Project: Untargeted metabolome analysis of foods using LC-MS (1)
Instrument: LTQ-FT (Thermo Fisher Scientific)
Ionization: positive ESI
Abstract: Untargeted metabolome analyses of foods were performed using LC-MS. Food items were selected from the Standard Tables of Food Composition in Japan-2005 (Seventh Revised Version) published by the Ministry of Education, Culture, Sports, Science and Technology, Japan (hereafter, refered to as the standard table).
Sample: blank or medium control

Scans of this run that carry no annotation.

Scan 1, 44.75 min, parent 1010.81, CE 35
600.48|100
977.93|88
994.39|66

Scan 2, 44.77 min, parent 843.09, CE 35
474.01|100
519.21|43
806.74|66

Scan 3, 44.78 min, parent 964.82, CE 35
904.67|30
928.89|47
954.61|100

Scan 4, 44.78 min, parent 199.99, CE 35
81.08|5
83.19|7
86.09|4
97.96|4
129.90|8
139.73|9
158.97|100
177.05|3

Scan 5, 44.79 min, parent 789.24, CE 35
313.31|56
502.92|100

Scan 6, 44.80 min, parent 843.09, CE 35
738.98|20
797.97|92
805.15|100
825.64|76

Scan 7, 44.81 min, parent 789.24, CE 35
676.59|49
771.72|100

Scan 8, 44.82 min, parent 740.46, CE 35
264.98|8
441.60|4
704.05|18
723.40|100

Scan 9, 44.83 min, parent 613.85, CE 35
175.28|100
581.80|40

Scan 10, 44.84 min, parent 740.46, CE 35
231.12|10
484.36|8
573.27|8
617.22|13
694.33|3
723.20|100

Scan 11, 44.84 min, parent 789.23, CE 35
429.24|28
723.92|92
730.71|28
769.79|100

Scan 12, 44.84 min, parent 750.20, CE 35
336.99|100
350.35|39
734.71|69

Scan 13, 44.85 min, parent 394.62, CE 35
154.93|43
239.20|25
293.70|26
376.50|33
377.22|100

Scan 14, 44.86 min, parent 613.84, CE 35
302.60|100
351.31|99

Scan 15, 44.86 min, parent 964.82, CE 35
263.30|100

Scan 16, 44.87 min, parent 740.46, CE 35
515.39|100
723.24|93

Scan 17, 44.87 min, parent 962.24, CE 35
633.64|94
962.27|100

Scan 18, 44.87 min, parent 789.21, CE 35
367.63|57
611.18|15
668.73|100
739.12|88
772.91|36

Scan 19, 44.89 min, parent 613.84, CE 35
511.43|100

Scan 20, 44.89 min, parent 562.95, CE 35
209.69|36
331.81|13
418.90|10
427.70|18
450.01|28
519.23|16
527.12|11
545.69|100

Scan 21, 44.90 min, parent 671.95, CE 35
384.19|33
554.98|12
589.44|44
626.27|14
643.23|100

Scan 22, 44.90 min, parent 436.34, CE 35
215.33|26
247.56|13
259.94|11
313.05|20
331.79|31
347.03|20
373.39|39
390.84|100
391.54|14

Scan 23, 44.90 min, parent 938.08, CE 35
348.26|16
597.29|16
651.84|33
908.70|100

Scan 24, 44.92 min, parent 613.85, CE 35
264.65|98
437.18|28
542.54|77
599.89|100

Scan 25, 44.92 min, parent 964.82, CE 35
318.83|86
363.75|59
764.64|74
868.53|100

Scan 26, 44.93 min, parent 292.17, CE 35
124.99|16
207.25|23
215.07|95
228.79|27
242.78|16
249.02|58
274.94|100

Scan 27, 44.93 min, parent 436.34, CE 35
243.08|43
278.68|11
297.33|42
322.64|55
349.14|12
369.42|24
391.04|65
406.31|17
417.70|35
418.90|100

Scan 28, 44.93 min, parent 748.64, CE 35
639.37|26
654.59|15
674.91|19
696.55|100
739.98|34

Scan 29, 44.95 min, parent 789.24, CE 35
675.88|100

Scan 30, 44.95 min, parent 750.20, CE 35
443.89|51
494.85|34
668.86|53
732.47|30
740.45|100
741.82|23

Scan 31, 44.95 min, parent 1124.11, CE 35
492.48|7
502.30|40
772.39|100
949.91|16

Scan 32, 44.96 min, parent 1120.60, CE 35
1076.99|100

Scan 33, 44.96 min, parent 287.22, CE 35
65.66|94
140.83|16
193.22|25
214.37|32
226.75|83
238.27|18
240.73|74
246.07|39
249.07|81
269.15|100
278.37|84
287.07|21

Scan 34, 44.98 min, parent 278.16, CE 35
141.06|19
142.77|14
161.35|30
203.64|16
228.95|56
236.37|33
242.86|100
246.71|47
260.09|98

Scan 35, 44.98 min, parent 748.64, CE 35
221.05|35
616.39|100
618.20|23

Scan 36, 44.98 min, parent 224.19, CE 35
177.97|9
182.86|100
193.03|5
206.01|4
207.11|46

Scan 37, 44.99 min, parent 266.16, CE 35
164.19|56
217.11|100
248.19|48
249.02|69

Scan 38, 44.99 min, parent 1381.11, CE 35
1060.07|29
1287.55|65
1326.71|100

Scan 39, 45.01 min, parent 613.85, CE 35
206.16|15
297.40|35
356.92|44
568.06|21
595.75|100

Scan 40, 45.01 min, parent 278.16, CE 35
124.61|10
142.83|34
152.77|41
156.80|26
163.24|17
186.94|29
203.99|83
214.96|30
219.15|63
241.33|18
242.13|56
247.13|12
260.07|28
261.12|100

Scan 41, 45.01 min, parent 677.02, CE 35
276.94|33
389.02|60
595.33|49
658.99|100

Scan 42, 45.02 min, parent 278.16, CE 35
113.86|55
143.38|33
204.99|100
251.13|25

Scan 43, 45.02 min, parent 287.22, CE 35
98.79|17
241.74|30
246.21|36
269.20|100

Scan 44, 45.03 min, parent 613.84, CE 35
585.60|100

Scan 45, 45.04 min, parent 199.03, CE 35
80.91|21
81.79|12
84.84|36
94.86|20
97.05|40
99.95|36
116.88|15
121.12|9
124.17|20
127.87|16
138.96|10
151.06|26
157.88|100
163.12|21
171.16|14
180.38|70
181.13|62
190.99|42

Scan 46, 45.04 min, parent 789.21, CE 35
731.75|18
753.28|20
761.48|100

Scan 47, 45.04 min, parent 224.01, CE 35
175.09|16
182.97|100
200.89|7
207.04|87

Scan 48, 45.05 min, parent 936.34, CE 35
562.20|9
579.81|24
581.65|20
633.91|100
652.21|40
852.89|23
893.87|27
907.67|36
912.57|64

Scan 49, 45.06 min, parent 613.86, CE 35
367.26|100
493.93|73

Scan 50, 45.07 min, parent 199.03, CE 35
72.07|9
74.13|8
76.73|17
81.09|5
98.02|10
99.23|6
113.97|13
123.22|4
124.64|9
135.04|11
157.81|100
180.92|28

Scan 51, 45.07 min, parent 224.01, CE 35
165.25|7
168.50|20
177.96|12
180.29|6
182.99|100
200.85|25
207.06|48
215.04|13
223.91|13

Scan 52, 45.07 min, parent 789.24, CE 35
771.55|100

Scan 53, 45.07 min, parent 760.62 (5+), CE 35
1864.60|31
1870.54|19
1911.56|19
1920.75|17
1922.96|16
1941.13|48
1944.38|55
1946.54|24
1947.66|39
1953.17|30
1966.79|22
1969.09|41
1971.19|24
1977.36|26
1978.94|34
1986.43|17
1989.73|100
1995.72|33

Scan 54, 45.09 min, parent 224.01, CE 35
129.23|13
182.87|100
207.15|16

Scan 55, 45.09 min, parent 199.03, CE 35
67.14|4
80.85|7
98.14|4
100.85|4
111.04|9
114.29|10
124.17|3
126.02|7
157.86|100
180.28|14
181.08|10

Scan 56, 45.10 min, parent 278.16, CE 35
142.85|32
204.12|50
215.26|18
229.39|53
232.94|29
239.71|17
242.33|62
242.93|100
260.07|96
260.94|94

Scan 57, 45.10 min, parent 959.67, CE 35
941.28|100

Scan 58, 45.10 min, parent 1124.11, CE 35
587.39|100

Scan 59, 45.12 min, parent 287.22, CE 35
98.86|13
160.24|22
174.90|16
240.84|5
242.11|13
246.06|43
269.13|100

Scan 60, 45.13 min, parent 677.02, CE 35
661.60|100
